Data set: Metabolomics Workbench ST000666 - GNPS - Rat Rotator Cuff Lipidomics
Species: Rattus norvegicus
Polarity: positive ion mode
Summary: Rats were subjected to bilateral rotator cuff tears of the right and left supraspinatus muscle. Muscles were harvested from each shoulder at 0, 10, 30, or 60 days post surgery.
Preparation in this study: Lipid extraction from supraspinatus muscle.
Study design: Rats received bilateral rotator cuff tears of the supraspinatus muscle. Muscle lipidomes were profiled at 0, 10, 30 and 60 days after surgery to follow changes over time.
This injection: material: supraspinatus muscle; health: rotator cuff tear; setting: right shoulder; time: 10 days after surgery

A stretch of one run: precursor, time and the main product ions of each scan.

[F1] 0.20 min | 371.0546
# MZ,Abund
59.0631,4.2
116.9684,6.7
184.8562,5.5
195.0359,100.0
196.0396,4.7
238.0876,3.3
238.1542,4.0
252.9527,2.3
268.9505,9.9
295.0002,2.2
310.9990,12.6
329.0079,27.2
353.0451,5.7
355.0687,2.1
371.0560,93.6

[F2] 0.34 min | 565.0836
# MZ,Abund
132.0767,11.6
170.0917,9.9
195.0358,25.6
196.0714,10.4
224.1028,7.7
241.1310,76.4
319.1431,5.2
329.0103,11.1
349.1497,7.5
367.1619,12.9
371.0562,100.0
434.1658,22.1
439.9626,5.4
521.2556,8.4
524.1640,5.9
547.2255,37.6
547.3243,5.6
548.3417,26.3

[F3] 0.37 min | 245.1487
# MZ,Abund
112.8962,14.5
153.0677,7.5
168.1102,3.3
170.0916,17.1
180.1128,3.7
197.1390,4.7
212.0999,2.3
224.1042,6.2
229.1537,4.2
241.1297,100.0
245.1504,2.3

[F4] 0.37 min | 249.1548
# MZ,Abund
112.0407,2.4
112.8951,5.6
114.8929,6.4
136.9414,2.7
150.9759,11.8
166.9505,77.3
168.1115,5.3
170.0922,14.1
180.1147,2.2
186.9608,2.1
194.0924,4.4
197.1384,2.8
208.9894,4.4
212.1002,5.7
224.1042,5.9
229.1597,9.5
241.1283,100.0
245.1472,7.3

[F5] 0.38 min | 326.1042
# MZ,Abund
114.8944,8.7
149.9923,7.3
153.9523,6.4
166.9517,10.9
168.9518,10.0
175.0443,11.9
185.9616,8.2
192.0149,15.3
207.9875,25.7
224.1112,8.3
232.0805,7.8
241.1294,31.3
241.7879,10.7
246.0877,10.7
258.1096,14.4
262.7622,6.2
263.1115,100.0
265.9483,12.4

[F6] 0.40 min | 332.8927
# MZ,Abund
136.9402,100.0
218.9435,3.1
234.9177,98.7
317.0420,4.3
332.8956,21.9

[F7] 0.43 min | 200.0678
# MZ,Abund
98.9752,13.2
140.0054,6.3
140.9923,16.0
200.0670,100.0

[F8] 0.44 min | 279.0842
# MZ,Abund
114.8921,4.0
136.9757,4.5
149.0218,10.8
168.9474,2.8
180.9670,1.8
201.0457,2.5
205.0861,2.0
207.9888,3.1
234.9182,11.2
267.1111,77.3
279.0857,100.0

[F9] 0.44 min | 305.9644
# MZ,Abund
165.9662,16.9
175.1204,2.1
189.9756,3.1
202.9356,2.6
202.9670,3.2
202.9741,3.8
207.9876,100.0
218.9432,24.1
234.9159,2.5
267.1102,13.4
279.0851,30.6
300.9144,2.5
300.9465,9.5
301.0676,34.8
301.1241,3.5
305.9661,6.8

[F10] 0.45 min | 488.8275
# MZ,Abund
112.8958,5.4
136.9415,4.6
210.8725,3.4
218.9431,30.1
234.9154,22.0
292.8754,17.2
300.9461,5.0
301.0647,2.9
308.8502,6.2
316.9225,59.0
317.0419,100.0
332.8901,7.4
390.8522,4.0
390.9714,3.0
398.9244,3.0
414.9003,10.6
415.0196,8.6
488.8288,6.9

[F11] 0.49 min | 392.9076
# MZ,Abund
114.8932,3.3
136.9398,14.5
149.0232,4.3
166.9512,20.5
176.8761,3.3
294.8751,11.3
294.9302,77.9
295.1296,2.5
302.9590,2.3
303.0285,45.0
303.0520,100.0
303.1344,3.9
303.1559,2.7
317.0425,27.6
319.0398,11.5
333.0653,2.4
357.2582,2.2
392.9077,83.9

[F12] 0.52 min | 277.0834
# MZ,Abund
153.0664,6.0
168.1133,3.3
170.0918,17.0
180.1110,2.5
197.1406,2.8
224.1029,6.3
241.1299,100.0
277.0854,30.8

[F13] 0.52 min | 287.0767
# MZ,Abund
59.0621,2.2
153.0717,7.9
168.1090,2.2
170.0941,14.9
180.1127,6.1
212.1018,4.4
224.1036,6.6
241.1306,100.0
277.0458,2.2
277.0861,55.1
277.1813,5.9
277.2142,2.8
277.2766,2.2
287.0757,18.1

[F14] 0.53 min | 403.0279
# MZ,Abund
138.9387,6.6
160.9014,4.7
176.8741,10.5
241.1277,15.2
267.1232,12.7
277.0832,6.5
281.1014,6.6
287.0754,3.8
303.0505,4.5
305.0501,7.2
327.0361,4.9
341.0032,3.7
385.9641,4.8
387.0126,9.0
387.0538,8.4
387.0978,5.1
387.1821,100.0
403.0269,10.8

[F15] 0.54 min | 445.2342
# MZ,Abund
59.0637,43.3
219.0762,0.9
341.0072,2.3
426.1415,10.4
441.1331,7.6
445.2348,100.0

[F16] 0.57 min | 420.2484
# MZ,Abund
212.1188,7.8
313.1441,2.6
358.2298,4.0
387.1786,11.5
403.1755,2.6
406.2018,22.0
409.0146,2.8
409.1633,100.0
420.2516,17.0

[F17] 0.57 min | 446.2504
# MZ,Abund
59.0641,100.0
60.0660,15.8
281.1424,2.0
314.1499,2.1
387.1802,10.5
399.1691,6.0
406.1996,4.6
409.1616,14.2
409.2647,2.1
415.2133,42.1
420.2585,4.5
432.2010,15.4
432.2416,20.3
443.1469,4.3
443.1934,2.4
443.2348,48.2
443.2958,3.9

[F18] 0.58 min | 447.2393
# MZ,Abund
59.0631,72.8
60.0674,5.6
221.0878,5.1
267.1165,4.5
342.9990,4.7
365.1071,7.3
387.1824,22.3
399.1703,8.5
406.2027,6.4
406.2184,6.4
409.1636,22.3
415.2150,62.0
432.1980,18.5
432.2363,21.2
432.2761,5.3
443.1930,7.2
443.2312,61.3
447.2434,100.0

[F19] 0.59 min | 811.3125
# MZ,Abund
425.1373,100.0
453.1686,28.4
507.2072,10.6
811.3080,6.1

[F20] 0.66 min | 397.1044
# MZ,Abund
353.0805,6.0
356.2144,21.8
372.2455,100.0
397.1054,25.6

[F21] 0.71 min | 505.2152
# MZ,Abund
159.1605,4.8
167.1303,6.1
170.0477,14.9
184.1555,18.1
195.0423,4.3
201.1822,13.3
281.1384,8.0
294.1507,3.5
319.1432,11.1
336.1715,27.9
353.2027,20.6
361.1685,3.4
415.2137,70.1
460.2705,100.0
460.3228,3.5
471.1568,6.3
488.1835,8.0
505.2122,77.1

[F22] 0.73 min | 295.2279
# MZ,Abund
93.0711,2.4
101.1069,2.8
116.9678,11.9
133.1015,2.1
134.9788,2.6
135.1159,2.8
147.1164,3.0
149.1321,2.4
151.1108,8.3
161.1316,4.3
179.1422,14.0
195.0353,85.8
237.0828,100.0
241.1954,2.8
249.2225,2.4
259.2072,3.6
277.2170,72.0
295.2280,26.9

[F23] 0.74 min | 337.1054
# MZ,Abund
59.0628,3.1
143.1546,3.2
174.9220,1.7
192.9333,2.1
195.0350,16.9
201.0446,1.8
235.1670,1.6
237.0829,21.7
252.9908,2.3
259.2054,2.0
277.0279,4.2
277.2170,20.4
279.0937,8.5
295.0392,10.2
295.1355,2.3
295.2243,7.5
313.0505,1.6
337.1051,100.0

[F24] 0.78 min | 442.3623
# MZ,Abund
59.0640,37.8
149.0233,32.1
173.0499,13.3
201.0451,35.6
203.1418,13.3
209.1535,12.2
219.0576,44.7
219.1762,71.0
264.2297,24.7
271.1672,11.1
279.0924,93.6
279.2197,21.2
279.2356,43.4
426.1404,26.2
426.2630,31.4
426.2971,34.9
426.3712,100.0
442.3632,52.3

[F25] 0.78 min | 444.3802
# MZ,Abund
59.0623,69.8
177.1319,10.6
219.0627,65.0
219.1758,100.0
248.1406,16.8
279.0913,83.9
279.1895,13.4
279.2302,82.0
426.1456,16.5
426.2906,49.1
426.3167,33.0
426.3754,62.1
442.2353,33.6
442.2657,69.2
442.2845,28.0
442.3416,53.2
442.3655,91.7
444.3827,96.3

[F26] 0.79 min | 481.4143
# MZ,Abund
59.0634,15.6
195.0390,6.0
219.0594,5.0
219.1742,5.6
271.0824,3.9
279.0957,7.3
423.3597,11.6
426.2662,3.7
426.3094,8.2
426.3628,4.9
442.3632,7.1
444.3137,3.7
444.3730,14.0
473.1895,6.0
473.2263,3.4
473.2666,100.0
473.3178,12.0
481.4134,30.0

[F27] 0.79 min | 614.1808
# MZ,Abund
279.0960,1.0
323.0762,0.8
389.3087,0.5
423.3566,3.3
426.3732,1.9
442.3641,2.6
444.3802,2.1
473.2704,17.1
473.3188,0.7
481.1577,0.8
481.2092,1.6
481.3266,1.6
481.4159,8.3
495.1508,1.0
496.1566,2.5
555.1700,12.8
612.2522,1.8
614.1855,100.0

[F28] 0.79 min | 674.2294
# MZ,Abund
473.2669,7.5
481.4109,3.4
555.1708,14.2
557.1611,3.8
614.1838,100.0
616.1797,83.8
674.2318,19.3

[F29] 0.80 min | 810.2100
# MZ,Abund
557.1683,2.3
610.1455,4.1
614.1862,3.8
616.1796,92.9
654.1357,2.6
656.1713,5.7
672.1453,22.5
698.1873,2.2
714.1539,11.2
810.2110,100.0

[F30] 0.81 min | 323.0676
# MZ,Abund
180.9776,2.8
193.0578,4.6
221.0877,2.9
223.1121,2.3
233.0624,2.4
240.1320,2.4
240.1608,5.9
240.1690,4.2
240.9880,11.0
259.0001,18.5
262.9857,5.7
277.0073,15.9
277.0850,5.7
281.1240,4.6
300.0394,4.0
305.1912,4.8
305.2123,2.7
323.0693,100.0
